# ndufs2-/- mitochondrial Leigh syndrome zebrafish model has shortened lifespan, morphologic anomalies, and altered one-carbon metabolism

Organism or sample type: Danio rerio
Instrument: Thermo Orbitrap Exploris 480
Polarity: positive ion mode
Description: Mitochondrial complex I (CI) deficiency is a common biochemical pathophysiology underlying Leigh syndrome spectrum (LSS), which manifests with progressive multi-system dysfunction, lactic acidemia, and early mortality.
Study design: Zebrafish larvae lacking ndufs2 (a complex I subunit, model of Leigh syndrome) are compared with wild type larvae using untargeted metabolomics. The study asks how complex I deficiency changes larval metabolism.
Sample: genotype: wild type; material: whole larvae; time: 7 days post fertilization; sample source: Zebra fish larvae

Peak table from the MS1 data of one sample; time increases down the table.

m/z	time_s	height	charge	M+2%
795.060	465	2.6e5	-	-
881.447	465	2.5e5	-	-
576.300	465	2.2e5	-	-
837.067	465	2.1e5	-	-
294.061	465	1.9e5	-	-
544.103	465	1.8e5	-	-
758.223	465	1.4e5	-	-
389.133	465	9.5e4	-	-
171.077	466	6.5e5	-	-
385.727	466	5.4e5	2	-
936.130	466	4.4e5	-	-
707.331	466	2.7e5	2	-
293.146	466	2.6e5	-	-
315.116	466	2.1e5	-	-
152.032	466	1.9e5	-	-
437.238	466	1.8e5	-	-
542.069	468	1.5e6	1	-
205.130	468	1.4e6	-	-
428.038	468	6.1e5	-	-
971.991	468	6.1e5	2	-
365.106	468	4.2e5	-	-
170.058	468	3.4e5	-	-
589.295	468	1.5e5	-	-
152.057	468	1.5e5	-	-
826.399	468	1.4e5	-	-
333.087	468	1.2e5	-	-
185.033	469	1.5e6	-	-
702.073	469	1.1e6	1	-
524.059	469	7.1e5	-	-
564.051	469	7.1e5	1	-
811.114	469	5.8e5	1	-
795.188	469	2.7e5	-	-
381.080	469	2.4e5	-	-
880.946	469	2.4e5	-	-
151.048	469	1.9e5	-	-
756.900	469	1.9e5	-	-
944.436	469	1.8e5	-	-
395.720	469	1.0e5	-	-
130.051	471	9.3e5	-	-
264.120	471	7.3e5	-	-
191.041	471	4.1e5	-	-
413.125	471	3.6e5	-	-
175.108	471	3.2e5	-	-
664.098	471	2.7e5	-	-
168.044	471	2.7e5	-	-
233.114	471	2.5e5	-	-
580.025	471	2.4e5	-	-
207.015	471	2.1e5	-	-
332.563	471	1.8e5	-	-
359.205	471	1.8e5	-	-
586.033	471	1.8e5	-	-
958.112	471	1.6e5	-	-
115.063	471	1.0e5	-	-
810.135	472	7.8e5	1	-
361.184	472	6.9e5	-	-
374.131	472	3.7e5	-	-
229.119	472	3.4e5	-	-
105.068	472	2.5e5	-	-
833.096	472	2.4e5	-	-
128.071	472	2.4e5	-	-
708.081	472	1.8e5	-	-
849.070	472	1.7e5	-	-
316.056	472	1.5e5	-	-
505.263	472	1.3e5	-	-
461.248	474	6.7e5	1	-
185.960	474	2.8e5	-	-
1102.188	474	1.7e5	-	-
546.204	474	9.8e4	-	-
401.107	475	1.1e6	1	-
87.055	475	1.1e6	-	-
473.121	475	1.0e6	1	-
152.049	475	9.2e5	-	-
261.145	475	6.4e5	-	-
642.850	475	6.1e5	2	-
155.043	475	4.7e5	-	-
169.986	475	4.3e5	-	-
568.186	475	3.2e5	-	-
344.067	475	3.2e5	-	-
146.165	475	2.2e5	-	-
182.085	475	1.9e5	-	-
288.120	475	1.8e5	-	-
331.198	475	1.6e5	-	-
584.160	475	1.5e5	-	-
194.033	475	1.5e5	-	-
495.103	475	1.5e5	-	-
274.275	475	9.8e4	-	-
1173.566	475	8.9e4	-	-
116.107	476	1.5e6	1	-
105.104	476	6.1e5	-	-
116.034	476	5.3e5	-	-
251.070	476	3.4e5	-	-
192.999	476	2.5e5	-	-
196.047	476	2.3e5	-	-
360.225	476	1.9e5	-	-
284.135	476	1.6e5	-	-
134.058	476	1.5e5	-	-
234.078	476	1.4e5	-	-
541.299	476	1.3e5	-	-
272.018	476	1.2e5	-	-
945.439	476	1.1e5	-	-
204.141	476	1.1e5	-	-
203.114	476	1.0e5	-	-
204.045	476	1.0e5	-	-
584.358	476	9.9e4	-	-
296.118	476	9.8e4	-	-
118.061	478	1.1e6	-	-
347.205	478	2.8e5	-	-
178.121	478	1.8e5	-	-
244.166	478	1.8e5	-	-
310.177	478	1.5e5	-	-
372.225	478	1.4e5	-	-
165.114	478	1.4e5	-	-
327.131	479	7.3e5	-	-
351.177	479	3.8e5	-	-
368.030	479	3.8e5	-	-
333.178	479	3.6e5	-	-
361.173	479	3.3e5	-	-
477.071	479	3.1e5	-	-
189.099	479	2.0e5	-	-
99.055	479	1.9e5	-	-
319.198	479	1.9e5	-	-
370.053	479	1.3e5	-	-
174.076	479	1.1e5	-	-
710.097	479	1.1e5	-	-
172.120	479	8.5e4	-	-
688.115	481	1.1e6	1	-
333.189	481	7.0e5	-	-
163.072	481	6.8e5	-	-
352.056	481	5.1e5	-	-
704.089	481	3.6e5	-	-
403.133	481	2.7e5	-	-
659.140	481	2.5e5	-	-
136.062	481	2.3e5	-	-
208.170	481	2.2e5	-	-
1139.789	481	1.9e5	-	-
403.103	481	1.8e5	-	-
973.218	481	1.7e5	-	-
686.360	481	1.6e5	-	-
203.062	481	1.6e5	-	-
507.134	481	1.3e5	-	-
136.112	481	1.3e5	-	-
300.202	481	9.1e4	-	-
179.049	482	1.1e6	-	-
248.113	482	1.1e6	1	-
233.060	482	8.6e5	-	-
276.167	482	6.6e5	-	-
649.106	482	6.4e5	-	-
615.176	482	6.2e5	1	-
347.051	482	5.2e5	-	-
366.145	482	4.8e5	-	-
637.158	482	3.9e5	-	-
162.022	482	3.4e5	-	-
150.076	482	2.7e5	-	-
643.853	482	1.6e5	-	-
1140.232	482	1.5e5	-	-
151.097	482	1.0e5	-	-
266.124	483	8.8e5	-	-
309.089	483	7.7e5	-	-
149.137	483	5.5e5	-	-
309.091	483	5.5e5	-	-
83.061	483	4.1e5	-	-
523.148	483	3.4e5	-	-
291.065	483	3.4e5	-	-
1087.722	483	3.3e5	-	-
343.210	483	3.2e5	-	-
245.060	483	2.6e5	-	-
290.081	483	2.5e5	-	-
997.497	483	2.3e5	-	-
313.115	483	1.4e5	-	-
112.112	483	1.3e5	-	-
513.140	485	1.4e6	1	-
491.158	485	1.1e6	-	-
326.109	485	9.5e5	-	-
290.088	485	7.7e5	-	-
88.039	485	7.6e5	-	-
238.046	485	6.8e5	-	-
122.081	485	5.3e5	-	-
198.053	485	5.0e5	-	-
317.194	485	3.6e5	-	-
535.122	485	2.6e5	-	-
374.215	485	2.5e5	-	-
531.137	485	2.0e5	-	-
433.205	485	2.0e5	-	-
178.061	485	8.5e4	-	-
1087.996	486	9.6e5	-	-
399.130	486	6.6e5	-	-
1196.395	486	5.1e5	-	-
421.112	486	4.9e5	-	-
849.200	486	4.2e5	-	-
529.114	486	4.0e5	-	-
1088.179	486	3.8e5	-	-
104.109	486	3.1e5	-	-
254.020	486	2.7e5	-	-
214.091	486	1.9e5	-	-
164.092	486	1.7e5	-	-
331.071	486	1.6e5	-	-
687.775	486	1.6e5	-	-
179.064	486	1.6e5	-	-
333.170	486	1.3e5	-	-
159.077	488	1.5e6	-	-
